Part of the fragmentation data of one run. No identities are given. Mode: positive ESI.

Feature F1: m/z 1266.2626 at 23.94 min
M/Z,Relative
551.5538,387
789.1625,315
820.1746,357
892.1603,336
910.0349,401
965.1070,742
965.8345,313
1070.1427,377
1127.5435,598
1128.1860,356
1137.8518,316
1144.3828,347
1160.3069,600
1179.0605,699
1179.9060,493
1182.2352,587
1207.7684,689
1215.4980,521
1216.3710,999
1218.4167,394
1232.2959,452
1249.9906,431

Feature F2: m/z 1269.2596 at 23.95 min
M/Z,Relative
517.1379,229
653.5912,141
711.2831,141
823.9070,435
865.8848,156
927.7946,146
1041.3278,180
1056.2468,238
1130.2887,590
1162.4093,147
1180.0081,258
1181.0117,980
1182.0603,369
1183.6055,149
1217.7361,343
1218.4290,999
1224.9814,288
1234.1602,895
1237.7411,200
1251.2855,763
1252.0354,147
1253.6133,273

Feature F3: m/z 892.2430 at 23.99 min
M/Z,Relative
147.0662,70
149.0454,433
167.0559,67
207.0330,76
221.0851,639
225.0437,373
239.0957,231
266.9998,104
281.0519,439
285.0105,331
295.1041,43
299.0627,423
326.9665,51
341.0189,759
344.9778,85
355.0712,999
359.0294,720
400.9861,176
415.0378,200
418.9969,68
429.0898,302
475.0047,50

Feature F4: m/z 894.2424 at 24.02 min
M/Z,Relative
149.0451,795
184.0737,435
221.0849,896
223.0813,184
225.0434,576
239.0955,300
281.0516,578
282.0521,206
285.0100,464
299.0628,483
301.0600,190
341.0187,794
342.0183,391
343.0168,377
355.0708,999
356.0713,468
357.0688,496
359.0293,716
360.0299,378
361.0268,361
429.0891,189
431.0887,197

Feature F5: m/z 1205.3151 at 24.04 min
M/Z,Relative
325.1156,183
341.1006,389
355.1445,552
356.1832,212
359.1740,167
371.1089,389
372.0216,260
429.2472,647
431.1571,160
445.1021,323
519.3888,204
536.1459,164
669.0084,162
670.1633,193
738.7484,185
789.0433,214
1029.9191,173
1118.1224,999
1145.8942,339
1155.1521,335
1175.7931,182
1189.0468,184

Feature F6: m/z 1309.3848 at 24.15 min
M/Z,Relative
327.0886,233
355.3389,291
429.1702,433
430.2134,371
431.1484,302
445.0854,437
503.5818,326
518.9842,274
579.2643,258
998.2461,197
1148.3533,196
1187.3098,539
1189.3630,203
1203.2109,227
1221.1605,276
1222.2352,666
1222.9438,263
1243.4010,198
1251.1930,244
1260.1764,323
1261.3324,736
1275.4005,999

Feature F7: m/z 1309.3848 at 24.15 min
M/Z,Relative
281.1552,343
324.9711,402
355.1210,581
356.2363,185
502.9781,317
641.5162,153
724.9187,169
949.8940,157
951.1093,157
996.9778,235
1036.9620,213
1058.8812,161
1132.1899,285
1133.2067,250
1146.2490,160
1147.1190,195
1220.3306,148
1221.1403,709
1260.0870,999
1260.8058,929
1274.4717,457
1291.3326,241

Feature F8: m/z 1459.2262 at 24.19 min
M/Z,Relative
842.5554,304
843.6838,306
868.5525,267
869.4548,459
879.0155,208
885.4998,314
1175.0403,326
1179.7592,448
1204.7969,435
1205.8726,200
1233.4933,193
1235.2600,424
1248.5493,305
1322.9156,659
1336.4977,320
1337.3365,305
1354.4474,375
1371.8843,999
1401.0110,318
1423.9109,278
1427.2302,414
1442.5364,277

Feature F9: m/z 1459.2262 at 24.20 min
M/Z,Relative
1146.2651,54
1159.3359,53
1160.2026,90
1174.2709,69
1204.9042,46
1233.4341,49
1234.2905,174
1247.2753,106
1248.2886,319
1262.2720,84
1321.3429,130
1322.2703,243
1335.1265,159
1336.2336,999
1351.4841,110
1352.2352,232
1371.0945,49
1410.1213,238
1423.0682,50
1424.2261,357
1426.2344,94
1442.2546,67

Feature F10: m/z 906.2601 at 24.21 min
M/Z,Relative
147.0661,77
149.0453,486
167.0562,70
207.0332,63
221.0851,712
225.0435,447
239.0955,281
267.0001,86
281.0517,499
285.0101,305
295.1035,49
299.0625,430
341.0186,732
344.9774,79
355.0710,999
356.0732,57
359.0295,719
400.9859,178
415.0374,200
418.9946,69
429.0898,321
475.0055,56

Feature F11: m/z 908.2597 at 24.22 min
M/Z,Relative
149.0452,765
221.0850,931
222.0853,202
225.0435,570
239.0955,379
281.0517,590
282.0522,180
283.0491,167
285.0102,390
299.0625,509
301.0597,167
341.0185,739
342.0190,360
343.0164,389
355.0710,999
356.0715,485
357.0685,564
359.0293,718
360.0297,335
361.0270,374
429.0894,267
431.0883,225

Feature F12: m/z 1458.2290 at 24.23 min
M/Z,Relative
867.6110,85
1145.1511,37
1159.1163,114
1173.1525,51
1233.0599,121
1246.5306,57
1247.1603,357
1261.2883,65
1321.0940,222
1335.1310,999
1351.1509,224
1408.6003,73
1409.3256,160
1423.1073,283
1424.3966,34
1425.3643,68
1440.8129,58

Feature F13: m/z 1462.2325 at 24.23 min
M/Z,Relative
844.6957,273
845.7028,438
861.4200,256
871.8042,252
880.1265,253
919.6405,269
926.7423,434
1088.3701,371
1148.1277,701
1149.1206,333
1177.4093,315
1206.9729,270
1210.9773,461
1250.2334,384
1251.0222,493
1265.3890,560
1339.5245,999
1355.2930,308
1380.2917,500
1402.2319,451
1427.5679,301
1428.5936,473

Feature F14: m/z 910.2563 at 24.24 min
M/Z,Relative
149.0451,933
221.0849,791
222.0851,372
223.0810,448
225.0436,654
239.0955,350
281.0516,481
283.0490,346
299.0616,380
300.0627,318
301.0593,349
341.0181,528
342.0186,486
343.0166,728
355.0707,661
356.0717,606
357.0681,999
358.0689,331
359.0310,563
360.0302,374
361.0263,779
431.0894,342

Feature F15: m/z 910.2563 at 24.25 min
M/Z,Relative
269.0013,47
281.1457,83
282.0765,57
283.1340,86
341.0125,154
342.0428,112
343.0479,225
344.1002,67
345.1205,53
355.0750,360
356.0998,253
357.1033,447
358.1048,163
359.0801,151
360.1052,49
429.1124,429
430.1606,507
431.1163,999
432.1230,465
433.1271,311
505.1894,90
893.3886,75

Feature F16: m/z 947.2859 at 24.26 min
M/Z,Relative
237.2514,251
341.2798,317
356.0025,334
419.4236,228
642.3408,270
673.3950,503
718.9437,247
757.1700,207
777.7952,291
798.5233,332
845.8387,577
859.7272,504
861.6910,344
865.8849,214
866.7653,218
903.8575,331
904.9565,317
910.9832,497
918.7811,367
926.2783,269
928.9363,999
930.8021,259

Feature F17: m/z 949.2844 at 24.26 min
M/Z,Relative
341.3339,63
384.6899,95
439.6954,113
504.1611,144
530.3757,123
627.7012,99
647.3440,72
681.7208,86
703.4483,129
750.6329,63
755.0461,145
844.5789,165
863.8621,999
864.6628,253
874.7036,263
875.3761,103
889.3785,83
912.4475,270
913.9597,214
915.9504,70
919.6932,151
932.7700,193

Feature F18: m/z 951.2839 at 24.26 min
M/Z,Relative
508.6833,173
571.5484,267
591.3599,189
595.1670,183
647.4183,231
689.6013,230
730.1555,199
742.7904,168
839.9951,261
863.0540,552
863.9867,175
865.7449,494
866.8311,999
890.8694,381
892.8679,414
901.2429,181
907.5873,238
908.9891,185
931.6398,184
933.6114,178
934.9851,483
937.1991,186

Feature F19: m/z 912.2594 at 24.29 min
M/Z,Relative
283.0377,98
341.0448,70
342.0209,93
343.0461,253
344.0310,128
345.0301,104
355.1130,230
356.1132,263
357.1137,507
358.1116,360
359.0649,289
360.1193,106
361.0696,83
429.1392,223
430.1370,417
431.1266,999
432.1257,830
433.0992,667
434.1104,280
435.1411,94
506.1646,85
894.2589,100

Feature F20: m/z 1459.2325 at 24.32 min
M/Z,Relative
803.0844,146
837.9243,431
866.3970,249
867.4617,176
951.1278,121
1012.0037,114
1070.0323,197
1120.3068,117
1158.9701,172
1163.5596,225
1176.7158,242
1235.1926,123
1249.3062,261
1257.9022,133
1322.0582,149
1323.1406,297
1337.3170,506
1392.3132,225
1411.2325,999
1418.1257,158
1425.3556,465
1426.1688,427

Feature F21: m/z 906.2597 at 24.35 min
M/Z,Relative
147.0659,91
149.0452,473
167.0556,65
207.0328,90
221.0848,691
225.0435,409
239.0955,237
266.9998,107
281.0517,437
285.0102,294
295.1030,46
299.0624,399
326.9666,42
341.0186,708
344.9774,86
355.0709,999
359.0292,678
400.9858,164
415.0380,184
418.9965,62
429.0894,334
475.0036,63

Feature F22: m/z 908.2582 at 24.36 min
M/Z,Relative
149.0452,844
221.0847,999
222.0852,204
223.0812,189
225.0432,530
239.0954,352
281.0517,520
282.0527,205
283.0485,205
285.0103,463
299.0622,497
341.0185,769
342.0190,284
343.0164,368
355.0709,847
356.0712,474
357.0680,496
359.0291,744
360.0298,336
361.0272,307
400.9869,175
431.0877,162

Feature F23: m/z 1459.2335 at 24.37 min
M/Z,Relative
938.0933,31
1146.2476,103
1159.2953,64
1160.2454,152
1173.3627,36
1174.2852,59
1233.1263,92
1234.1600,287
1247.2433,109
1248.3253,473
1262.3470,150
1321.4199,129
1322.2655,598
1335.4031,297
1336.3792,999
1351.2888,56
1352.2865,213
1409.2516,124
1410.3057,484
1424.3597,126
1426.2881,125
1442.2880,65

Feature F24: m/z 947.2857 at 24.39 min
M/Z,Relative
306.1842,287
544.4255,263
617.5175,275
631.5796,363
634.5389,397
646.7123,386
649.5839,226
691.8569,294
708.5468,248
730.9237,332
837.8890,489
864.9927,312
873.8650,237
886.6235,801
891.7566,384
897.8640,536
902.8764,249
911.1282,328
911.8852,363
929.0422,788
929.9022,999
937.9379,316

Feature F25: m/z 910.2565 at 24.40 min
M/Z,Relative
149.0452,856
221.0846,999
222.0855,377
223.0809,447
225.0432,613
227.0404,303
281.0506,414
283.0482,430
285.0100,424
299.0622,629
301.0602,321
341.0168,367
342.0175,429
343.0160,796
355.0709,731
356.0711,616
357.0678,997
358.0691,365
359.0310,491
360.0290,420
361.0267,792
431.0888,285

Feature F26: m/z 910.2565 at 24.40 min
M/Z,Relative
269.0419,71
281.1163,68
282.1070,104
341.1531,145
342.0065,139
343.1656,219
344.0148,66
355.1433,326
356.1206,223
357.0700,446
358.0773,146
359.0806,133
361.0424,58
429.0801,442
430.2026,519
431.2015,999
432.1396,507
433.1055,399
505.1812,57
633.6485,68
892.7740,97
893.4350,112

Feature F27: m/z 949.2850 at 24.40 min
M/Z,Relative
558.4095,188
742.9930,146
786.9697,100
837.8836,403
838.9151,120
863.8325,999
864.8810,466
866.7549,192
871.4218,110
888.8969,179
899.7291,185
905.9161,124
908.7169,148
909.8473,142
916.7697,135
919.9860,207
920.9068,381
922.6614,284
924.7465,287
929.9133,107
931.5236,653
932.4941,239

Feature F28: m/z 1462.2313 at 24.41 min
M/Z,Relative
1028.2327,268
1117.3121,368
1163.3049,269
1177.7235,373
1235.7526,616
1236.3711,502
1237.0891,517
1251.4218,666
1263.6743,428
1265.3817,394
1274.2275,290
1324.2683,760
1325.3302,914
1337.8202,837
1339.3591,620
1413.1624,999
1414.4441,251
1425.6639,316
1427.1870,446
1428.7249,376
1429.4285,487
1445.5865,306

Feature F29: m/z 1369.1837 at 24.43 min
M/Z,Relative
575.6829,48
795.5651,78
849.6703,75
1160.1814,34
1161.1385,88
1248.2896,71
1249.2584,378
1336.3560,157
1337.2444,999
1337.9178,52
1352.1985,36
1353.2781,75

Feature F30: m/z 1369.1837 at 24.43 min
M/Z,Relative
1086.1249,31
1159.2207,31
1160.0732,66
1174.1368,87
1247.2172,71
1248.1055,439
1262.1199,34
1335.5956,392
1336.2128,999
1352.1364,73

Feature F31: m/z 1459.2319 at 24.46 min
M/Z,Relative
537.2521,111
742.6700,111
805.3387,127
1147.1898,156
1148.2748,148
1161.0438,154
1176.4316,102
1206.7150,153
1235.2290,222
1236.2252,375
1250.2565,373
1253.5363,85
1285.1071,98
1324.1466,999
1337.4960,154
1338.4503,388
1411.6675,280
1412.3959,862
1426.2311,922
1428.5032,181
1442.9177,121
1445.3125,290

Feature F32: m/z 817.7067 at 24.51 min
M/Z,Relative
184.0745,999
185.0413,255
186.0525,83
798.9039,35
799.8834,283

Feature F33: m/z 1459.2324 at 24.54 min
M/Z,Relative
867.6450,294
869.7832,232
885.7162,196
895.5221,205
913.5603,182
999.1222,173
1087.2083,306
1206.0251,374
1234.2122,397
1235.2531,550
1249.2192,601
1322.2817,391
1323.3813,911
1336.8739,333
1337.6196,430
1353.2649,343
1401.7072,169
1411.5919,999
1424.6351,204
1425.4286,767
1427.2283,329
1443.1599,283

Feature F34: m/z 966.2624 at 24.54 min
M/Z,Relative
147.0660,143
149.0452,758
167.0559,124
207.0331,119
221.0849,835
225.0435,604
239.0956,318
266.9997,138
281.0518,999
285.0102,380
299.0624,884
324.9867,64
326.9660,108
341.0186,907
344.9772,205
355.0709,903
359.0293,867
400.9861,175
415.0378,492
418.9952,62
429.0898,219
475.0035,88

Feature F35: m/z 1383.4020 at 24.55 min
M/Z,Relative
341.0593,115
355.1026,221
356.1341,119
371.2216,91
429.1311,350
430.4637,161
503.2495,106
504.2738,91
505.2629,123
535.5519,158
809.6218,193
837.6541,130
849.5052,481
1207.9906,85
1222.1337,115
1295.1404,125
1296.1195,201
1324.1528,128
1334.0073,143
1335.1884,999
1349.4000,243
1383.3951,110

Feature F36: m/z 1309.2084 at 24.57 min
M/Z,Relative
1027.2100,35
1100.3588,39
1101.2054,137
1115.3246,87
1188.6388,136
1189.2759,308
1277.1606,999
1293.2821,83

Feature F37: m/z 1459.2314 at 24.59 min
M/Z,Relative
885.7157,50
1146.1733,71
1159.2303,98
1160.2489,183
1173.1902,53
1174.2841,79
1233.2258,127
1234.1577,314
1247.1737,216
1248.2351,459
1262.3750,65
1321.2723,173
1322.2396,500
1335.3296,417
1336.3041,999
1351.4899,68
1352.3470,133
1409.5015,119
1410.3739,331
1423.1915,124
1424.3126,446
1426.0557,104

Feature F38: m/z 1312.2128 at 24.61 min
M/Z,Relative
1029.0601,34
1102.1187,54
1103.2307,120
1117.1418,77
1189.0973,42
1190.1924,86
1191.1345,399
1279.0756,999
1295.0736,186

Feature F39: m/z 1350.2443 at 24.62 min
M/Z,Relative
366.4124,280
446.0018,400
623.3132,336
735.1349,340
802.9592,312
1007.0883,361
1054.0742,312
1055.2120,324
1101.1616,406
1175.2124,364
1177.1340,463
1208.0062,304
1210.2936,361
1219.5559,323
1263.1793,931
1290.9426,999
1291.9635,594
1305.5491,286
1316.1569,324
1316.9584,369
1324.5989,272
1333.3940,676

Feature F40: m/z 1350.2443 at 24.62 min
M/Z,Relative
524.6440,362
660.7981,260
824.1746,412
896.8224,252
971.0008,202
1099.3668,421
1100.2443,794
1121.9907,208
1127.6249,531
1160.3927,281
1174.4636,509
1188.3392,316
1262.4275,850
1289.1736,434
1292.7795,311
1300.1636,261
1321.1703,491
1326.7490,309
1332.1799,999
1333.3466,308
1336.6433,505
1339.6727,307

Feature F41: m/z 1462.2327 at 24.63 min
M/Z,Relative
842.4968,350
867.6035,312
868.5723,555
869.7224,999
870.6570,411
871.6968,622
886.6774,281
887.6575,282
896.6558,298
897.7808,434
1162.5681,269
1207.1149,299
1207.9208,430
1236.6040,363
1237.2804,546
1250.3604,323
1251.3478,457
1324.5603,521
1325.2852,710
1339.2534,460
1413.4387,593
1427.4585,680

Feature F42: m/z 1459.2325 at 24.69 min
M/Z,Relative
416.2538,240
841.4799,774
867.4984,777
868.6890,776
869.6713,645
870.5938,637
884.8486,250
888.6755,383
895.5634,772
896.5997,512
999.9380,245
1160.2021,242
1178.7900,371
1206.9492,999
1235.3060,268
1236.1278,387
1249.7847,519
1324.3809,372
1338.4813,326
1412.2764,434
1447.7026,237
1451.6471,313

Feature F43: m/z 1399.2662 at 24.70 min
M/Z,Relative
951.0526,60
1025.3438,73
1026.1942,74
1099.0468,105
1100.1918,187
1114.2148,120
1174.1451,218
1187.3949,133
1188.1771,494
1202.1989,81
1261.1940,62
1262.1794,265
1275.3741,270
1276.3064,999
1291.3864,61
1292.2853,259
1311.2428,63
1349.3933,77
1350.2083,113
1364.3698,81
1366.2626,62
1382.1741,64

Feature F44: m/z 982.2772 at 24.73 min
M/Z,Relative
149.0452,999
221.0849,925
225.0435,636
239.0954,370
281.0517,898
282.0521,295
283.0490,243
285.0102,328
299.0623,798
300.0627,254
301.0595,238
341.0184,682
342.0186,358
343.0169,312
355.0710,709
356.0716,353
357.0682,310
359.0292,659
360.0295,307
361.0266,297
415.0377,305
417.0357,217

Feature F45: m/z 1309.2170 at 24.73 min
M/Z,Relative
1013.1339,74
1027.1149,112
1100.4821,96
1101.3291,290
1115.0194,194
1187.4025,47
1188.2809,172
1189.2528,853
1203.2896,110
1276.7008,293
1277.3711,999
1292.8228,200
1293.4788,336

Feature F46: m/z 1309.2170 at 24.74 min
M/Z,Relative
965.0828,31
1011.2111,35
1012.0721,62
1026.1870,77
1099.2406,38
1100.2341,314
1114.1803,113
1187.2919,169
1188.1874,999
1202.3789,73
1221.0099,45
1275.5997,253
1276.2554,873
1291.3737,141
1292.3689,337

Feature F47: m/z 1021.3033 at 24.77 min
M/Z,Relative
379.3457,155
388.0861,227
551.5226,342
582.6512,502
636.6929,494
728.7493,230
834.8562,290
839.8038,546
841.1198,331
851.7027,886
936.9849,533
945.4343,273
962.8118,353
975.7082,619
980.6456,276
991.6946,999
992.7808,196
996.3278,387
996.9548,241
1000.5889,253
1003.8396,539
1007.8428,897

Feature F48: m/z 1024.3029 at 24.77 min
M/Z,Relative
310.2703,709
351.4250,500
451.4736,296
639.6425,401
723.0508,345
741.8654,376
767.4019,476
769.2867,571
779.7166,449
916.8076,453
964.9705,660
968.5506,323
974.9479,442
976.7319,455
985.7299,370
996.8826,678
1001.7207,284
1005.6725,421
1010.7420,442
1012.7963,334
1018.8181,999
1021.6459,302

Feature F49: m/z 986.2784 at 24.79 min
M/Z,Relative
281.0732,414
282.0850,502
283.0574,672
284.0434,344
285.0540,274
343.0286,344
355.0953,211
356.0688,241
357.1073,488
358.0740,298
359.0485,271
429.1190,267
430.1508,349
431.1184,999
432.0775,829
433.0803,644
434.0894,284
504.1360,226
505.1431,581
506.1663,507
507.1424,723
508.1224,281

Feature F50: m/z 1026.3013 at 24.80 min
M/Z,Relative
221.1178,335
267.1911,678
281.1524,999
324.8920,445
341.0917,479
355.2391,808
415.1938,594
429.0923,981
457.3533,686
461.2500,363
503.0490,446
730.1847,369
735.6838,398
923.0179,545
937.3700,338
938.2015,841
959.2647,380
966.2089,757
985.6086,774
997.4653,447
1010.6592,751
1012.8095,452

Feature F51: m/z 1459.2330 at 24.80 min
M/Z,Relative
574.5859,521
849.8787,194
863.8632,541
867.5740,999
868.9319,312
869.6688,551
870.6011,210
871.7820,203
895.0018,371
913.6475,399
926.1416,205
1172.1130,328
1174.9375,212
1205.8979,394
1248.3403,331
1249.3923,517
1322.3004,190
1323.2423,316
1336.9613,306
1374.8322,374
1413.6265,209
1425.5922,363

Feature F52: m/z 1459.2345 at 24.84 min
M/Z,Relative
851.6406,51
884.7052,42
1160.2476,144
1174.2551,65
1234.1804,134
1247.2853,222
1248.3352,516
1261.3865,66
1262.3809,177
1321.2399,102
1322.3636,271
1335.6908,665
1336.3651,999
1350.9445,57
1352.1868,247
1409.6827,50
1410.3145,210
1423.3977,142
1424.3407,524
1425.1289,42
1426.2026,89
1442.0791,91

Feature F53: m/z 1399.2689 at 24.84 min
M/Z,Relative
1027.0675,33
1087.1431,58
1099.1410,35
1101.1205,144
1114.2069,46
1115.2357,87
1175.1290,114
1188.0844,73
1189.1552,432
1203.2401,65
1262.3059,77
1263.1926,166
1275.1602,80
1276.4071,267
1277.2590,999
1292.0927,46
1293.0690,122
1350.8004,84
1351.4165,134
1365.0652,181
1367.1774,63
1383.2261,75

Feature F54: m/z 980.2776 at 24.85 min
M/Z,Relative
147.0660,128
149.0452,824
167.0557,126
207.0329,119
221.0848,948
225.0434,620
239.0954,342
267.0000,150
281.0516,999
285.0102,346
299.0623,812
324.9872,40
326.9672,106
341.0186,876
344.9781,166
355.0710,855
359.0292,790
400.9855,174
415.0376,473
418.9952,63
429.0902,244
475.0027,82

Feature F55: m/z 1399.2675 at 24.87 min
M/Z,Relative
823.6410,107
824.6017,53
849.5984,88
850.5635,68
1099.2035,78
1100.2196,112
1114.2875,152
1174.2108,101
1187.2581,91
1188.2549,407
1202.1281,53
1261.8315,87
1262.5725,79
1275.3165,294
1276.2277,999
1291.2437,52
1292.2021,223
1311.0436,69
1350.1157,172
1364.2241,211
1366.3221,70
1382.0043,77

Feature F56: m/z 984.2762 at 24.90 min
M/Z,Relative
267.0300,173
281.0487,557
282.1080,530
283.0302,649
284.1146,168
341.1216,287
343.0984,349
355.0745,363
356.2037,305
357.1701,526
359.1697,169
417.1611,168
429.1278,545
430.1547,612
431.1373,999
432.1440,489
433.0673,268
503.2292,258
504.1942,419
505.2426,628
506.2175,434
507.2192,442

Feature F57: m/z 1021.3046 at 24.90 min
M/Z,Relative
501.4061,215
576.7260,172
653.7682,139
663.6475,999
720.0535,188
742.8763,155
749.0116,151
815.5615,165
833.6475,305
850.8268,143
855.9602,186
892.2617,174
961.6139,254
977.5731,167
999.6957,161
1002.4305,315
1003.3089,404
1004.1786,555
1006.8022,409
1007.5611,163
1009.7830,163
1016.5799,225

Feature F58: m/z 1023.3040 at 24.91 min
M/Z,Relative
389.2256,386
417.1774,386
623.5227,353
649.4565,432
679.1987,368
734.3441,329
750.9668,330
893.5379,420
898.2068,522
964.8593,999
966.1078,313
972.2694,564
977.5414,630
978.7734,855
983.8730,339
986.9235,580
994.6384,389
995.7855,501
1001.7628,340
1004.9830,715
1006.1685,765
1010.5523,630

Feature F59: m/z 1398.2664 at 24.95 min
M/Z,Relative
547.5393,183
549.5353,339
575.5598,289
577.5835,192
603.5839,41
795.5057,132
805.5206,46
821.5043,518
823.5422,834
831.5823,71
849.5529,999
850.9169,71
851.5746,520
877.5487,130
1173.2020,50
1187.1227,115
1261.2567,47
1274.5979,61
1275.3458,223
1291.2871,82
1310.1750,42
1363.1746,44

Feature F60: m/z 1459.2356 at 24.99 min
M/Z,Relative
509.1932,47
547.5921,178
575.5900,999
577.7321,61
603.7125,124
761.7773,135
841.4952,87
857.8420,235
866.6855,88
867.6407,117
869.5619,52
871.4823,76
885.0267,76
885.7418,940
1036.1410,60
1091.9397,70
1234.7107,66
1284.3843,54
1369.7263,47
1372.0012,165
1423.8601,55
1443.9010,48

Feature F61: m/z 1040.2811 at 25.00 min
M/Z,Relative
149.0452,816
221.0849,997
222.0855,230
225.0435,627
226.0436,154
239.0958,328
266.9977,168
281.0519,997
282.0519,352
285.0104,457
299.0626,867
300.0623,251
341.0182,616
342.0196,257
344.9771,173
355.0710,999
356.0714,673
359.0294,542
360.0295,254
400.9847,187
415.0391,321
416.0373,214

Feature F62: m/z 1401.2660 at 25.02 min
M/Z,Relative
824.6996,74
825.6426,98
851.5746,92
1102.2330,104
1115.4292,75
1116.2372,87
1174.4957,79
1188.3115,83
1189.2670,137
1190.2429,245
1204.0464,146
1264.1096,175
1276.3497,132
1277.4089,465
1278.3096,999
1293.6691,139
1294.3953,144
1351.5465,74
1352.3497,140
1366.3876,223
1368.2158,101
1384.3673,125

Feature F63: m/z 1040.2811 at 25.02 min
M/Z,Relative
147.0662,120
149.0454,566
167.0556,73
207.0327,91
221.0851,705
225.0437,503
239.0955,294
267.0002,135
281.0520,716
285.0104,380
299.0627,720
324.9875,51
326.9670,77
341.0190,543
344.9776,169
355.0711,999
359.0295,555
400.9854,153
415.0374,323
418.9956,64
429.0903,121
475.0049,37

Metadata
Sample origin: Homo sapiens
Acquired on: LTQ Orbitrap Velos
This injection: treatment: Ebola virus infection; extract: chloroform/methanol lipid phase (MPLEx); time: 0 h; material: hepatocarcinoma cell line cells; method: lipidomics LC-MS/MS positive mode, LTQ Orbitrap Velos
Project: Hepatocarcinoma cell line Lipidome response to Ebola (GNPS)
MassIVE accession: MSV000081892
